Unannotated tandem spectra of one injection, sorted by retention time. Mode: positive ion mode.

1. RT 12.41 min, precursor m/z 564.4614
265.028:24 270.239:999 271.214:44 321.170:261 382.178:51 508.332:56 546.420:462 547.337:64

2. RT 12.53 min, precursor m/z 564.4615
265.181:23 270.269:999 321.157:283 382.206:45 546.409:434

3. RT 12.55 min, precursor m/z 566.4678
270.280:501 271.283:534 272.286:51 321.207:166 322.210:215 323.213:26 382.259:23 383.263:44 547.457:149 548.460:35 566.469:999

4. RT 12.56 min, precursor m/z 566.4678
271.342:999 272.322:72 321.282:254 322.269:316 323.296:32 382.318:32 383.306:55 547.501:766 548.501:136

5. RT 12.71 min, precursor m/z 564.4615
270.274:999 271.316:34 321.190:271 382.235:48 506.396:26 508.441:192 545.539:27 546.485:452 547.425:166

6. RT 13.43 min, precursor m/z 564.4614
265.145:24 270.295:308 507.603:43 508.437:999 546.466:78

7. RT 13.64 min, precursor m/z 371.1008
149.045:62 266.999:981 268.978:46 281.051:141 285.010:959 299.062:56 339.039:50 355.070:999

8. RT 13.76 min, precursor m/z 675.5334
125.000:23 184.073:999 185.077:300 186.078:127

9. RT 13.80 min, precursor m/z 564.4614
265.330:85 270.298:999 321.165:20 508.386:238 546.437:143

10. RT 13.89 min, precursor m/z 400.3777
129.070:466 298.276:999 298.923:64

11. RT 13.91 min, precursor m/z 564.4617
221.056:25 265.124:82 270.263:999 508.377:230 546.410:142

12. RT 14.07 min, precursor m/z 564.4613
237.155:28 265.165:76 270.241:953 270.919:21 288.263:22 450.328:20 507.435:125 508.375:999 509.087:32 536.439:43 546.401:216

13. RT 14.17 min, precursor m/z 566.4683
221.118:62 222.121:40 237.149:41 238.153:30 265.144:140 266.147:115 270.279:970 271.283:999 272.286:66 451.325:103 477.377:33 508.397:257 509.403:715 510.406:104 537.472:68 547.456:138 566.469:939

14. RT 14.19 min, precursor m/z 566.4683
237.207:21 265.124:73 266.090:54 270.265:631 271.249:651 272.265:83 507.413:22 508.423:257 509.395:999 510.374:227 537.479:44 547.437:274 548.448:84

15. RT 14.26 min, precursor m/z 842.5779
184.115:69 522.452:23 558.347:20 614.613:19 659.571:44 662.502:40 678.440:22 695.611:29 697.220:26 702.503:24 706.605:51 722.622:109 724.511:125 726.466:33 727.423:26 754.489:21 757.462:128 760.264:35 762.546:27 766.521:21 773.358:17 782.290:88 783.436:179 784.200:45 792.674:16 795.210:29 797.764:15 798.521:15 806.436:58 807.357:21 809.169:41 812.786:24 817.015:22 824.263:180 827.795:23 842.568:999

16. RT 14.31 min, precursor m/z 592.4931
298.336:999 299.312:42 321.239:175 574.531:356 575.517:35

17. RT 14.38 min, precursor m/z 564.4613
221.093:26 265.152:118 270.236:999 507.499:41 508.375:318 546.423:196

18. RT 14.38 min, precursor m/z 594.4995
104.107:26 298.311:536 299.314:626 300.317:64 321.207:146 322.210:178 575.487:156 576.491:36 594.500:999

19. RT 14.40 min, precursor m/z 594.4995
298.363:830 299.342:999 300.332:115 321.253:148 322.244:183 575.536:611 576.515:225

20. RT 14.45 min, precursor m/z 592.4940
298.287:483 321.212:103 382.235:13 574.467:200 575.444:19 592.502:999

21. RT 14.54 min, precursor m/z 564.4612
221.141:25 265.060:116 270.257:999 321.139:27 508.367:266 546.409:170 547.308:72 564.454:569

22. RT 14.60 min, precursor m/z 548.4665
219.226:185 270.293:999 305.149:88 492.390:90 530.386:57

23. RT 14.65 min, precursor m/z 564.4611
237.163:44 265.169:116 270.301:999 507.591:141 508.416:719 536.465:50 546.431:270

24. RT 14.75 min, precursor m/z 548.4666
219.155:201 270.240:999 305.113:101 354.271:24 394.376:24 492.381:129 530.335:105

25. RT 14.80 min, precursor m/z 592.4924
265.191:22 298.348:999 299.295:32 321.214:263 382.256:39 574.509:416 575.486:25

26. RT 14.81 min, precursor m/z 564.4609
237.125:39 265.114:117 270.247:999 507.349:114 508.375:921 509.377:28 536.533:44 546.388:316 547.370:103

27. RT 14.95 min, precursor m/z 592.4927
265.114:23 298.306:999 299.262:63 321.191:266 382.311:45 574.525:414 575.493:78

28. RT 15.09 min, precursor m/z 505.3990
174.094:78 179.095:64 185.174:38 222.254:147 257.864:50 261.179:42 264.999:72 267.221:38 269.116:69 279.098:122 282.235:46 283.187:39 291.149:72 312.807:53 318.186:104 321.323:40 328.062:57 329.366:63 371.108:39 378.953:63 385.298:108 411.232:110 422.957:111 431.220:97 445.272:111 447.307:321 463.196:64 463.854:47 464.871:44 468.531:47 469.573:112 482.278:53 486.881:900 487.765:724 488.766:235 497.087:999

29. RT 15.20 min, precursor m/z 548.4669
219.176:257 270.269:999 270.921:23 305.188:127 492.379:104 530.436:37

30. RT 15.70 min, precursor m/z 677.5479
184.073:999 185.077:271 186.078:115

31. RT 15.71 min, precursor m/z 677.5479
184.075:999 185.032:206 186.057:29 658.573:111 659.590:39

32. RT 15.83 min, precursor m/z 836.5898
184.024:83 450.304:121 474.289:32 492.551:140 493.523:116 494.521:179 510.523:48 511.437:32 512.500:73 550.400:104 645.538:63 651.637:34 653.310:94 695.495:59 697.504:110 698.499:150 712.452:34 721.793:31 747.423:61 751.499:193 754.536:47 773.516:33 776.490:475 777.385:470 778.504:649 780.543:47 784.570:31 798.513:112 799.236:100 800.522:183 801.536:63 804.585:138 809.554:118 817.017:45 818.531:999 836.582:304

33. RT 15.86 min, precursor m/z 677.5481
125.000:30 184.073:999 185.077:271 186.078:108

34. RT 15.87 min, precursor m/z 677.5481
184.058:999 185.041:291 186.036:82 658.584:71 659.558:108

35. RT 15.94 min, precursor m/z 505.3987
165.162:32 193.103:27 233.272:117 234.131:32 254.308:114 277.236:61 283.094:29 308.921:43 329.340:36 333.415:28 337.865:57 343.202:33 375.351:27 378.435:85 385.285:34 393.000:120 409.759:37 411.185:42 417.423:37 419.365:50 420.504:36 423.201:28 445.349:115 446.302:88 447.184:79 463.091:41 467.309:33 469.409:38 475.106:27 485.393:33 486.435:133 487.335:498 488.268:122 496.919:999 497.609:42 500.699:28

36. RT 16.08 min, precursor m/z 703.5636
184.082:999 184.992:199 186.013:30 684.573:122 685.576:40

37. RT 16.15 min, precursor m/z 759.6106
104.107:66 125.000:54 146.981:21 184.073:999 185.077:83 464.184:38 487.313:31 500.484:25 521.267:63 522.271:44 523.261:222 540.477:108 541.480:40 558.395:26 574.393:23 575.420:50 576.411:125 576.496:143 664.469:63 665.471:34 700.393:23 741.480:26

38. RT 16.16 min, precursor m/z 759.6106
184.044:306 185.022:31 281.074:52 283.161:38 429.270:38 462.153:45 487.379:68 500.173:43 502.413:36 504.267:70 505.179:38 523.349:261 574.527:89 575.503:242 576.461:999 577.414:251 618.463:136 620.015:35 621.101:65 635.398:31 664.679:36 668.242:32 698.614:50 699.495:252 700.483:896 701.549:293 702.287:34 723.561:839 724.650:428 725.607:81 729.116:118 730.275:90 740.861:271 741.755:365 742.618:67 759.603:356

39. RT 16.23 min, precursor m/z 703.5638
184.065:999 185.037:188 186.072:25 684.566:127 685.685:34

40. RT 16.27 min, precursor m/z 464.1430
147.066:92 149.013:35 149.045:125 151.042:70 184.066:45 230.949:33 236.237:130 264.268:73 341.016:175 342.017:156 343.015:999 359.029:68 361.026:482 431.087:326 442.271:35 451.922:34

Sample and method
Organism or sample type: Homo sapiens
Material: plasma
Method: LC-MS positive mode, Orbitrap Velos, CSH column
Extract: modified Folch chloroform/methanol
Study: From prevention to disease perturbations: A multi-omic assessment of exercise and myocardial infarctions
